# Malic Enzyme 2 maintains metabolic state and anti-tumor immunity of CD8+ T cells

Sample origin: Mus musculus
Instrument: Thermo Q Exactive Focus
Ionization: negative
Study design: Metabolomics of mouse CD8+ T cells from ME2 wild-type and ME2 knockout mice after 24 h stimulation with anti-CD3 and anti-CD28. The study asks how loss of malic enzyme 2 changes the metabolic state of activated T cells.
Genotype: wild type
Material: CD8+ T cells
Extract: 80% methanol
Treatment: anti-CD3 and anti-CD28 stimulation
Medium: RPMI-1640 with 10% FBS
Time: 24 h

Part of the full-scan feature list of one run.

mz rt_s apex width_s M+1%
78.959 1420 3.4e5 35 -
115.040 1421 8.8e5 7 -
157.124 1421 4.5e5 16 -
196.995 1422 2.0e6 221 -
155.002 1422 1.1e6 58 -
146.966 1422 4.5e5 6 -
96.978 1422 3.2e5 75 -
178.984 1422 2.5e5 7 -
83.025 1423 9.4e5 5 -
75.009 1424 1.4e6 6 -
121.030 1425 1.1e6 10 -
76.970 1426 1.6e6 7 -
157.124 1427 4.1e5 11 -
88.041 1428 1.4e5 223 -
171.103 1429 6.6e5 7 -
173.958 1429 6.3e5 7 -
178.984 1430 2.5e5 6 -
174.955 1431 4.3e5 16 -
75.009 1432 1.5e6 9 -
171.103 1432 6.4e5 8 -
115.040 1433 9.2e5 10 -
166.984 1435 6.2e5 69 -
178.984 1435 2.4e5 4 -
176.984 1437 6.4e5 24 -
194.982 1437 1.4e5 12 -
75.009 1438 1.3e6 5 -
146.966 1438 4.6e5 15 -
72.993 1438 4.3e5 43 -
83.025 1439 9.9e5 21 -
115.040 1439 9.1e5 22 -
174.956 1439 2.7e5 6 -
121.030 1440 1.1e6 15 -
76.970 1442 1.6e6 14 -
75.009 1442 1.6e6 10 -
98.025 1442 1.0e6 20 -
121.030 1444 1.0e6 5 -
132.982 1444 1.7e5 57 -
246.982 1444 1.5e5 122 -
171.140 1445 7.4e5 5 -
196.995 1448 1.8e6 12 -
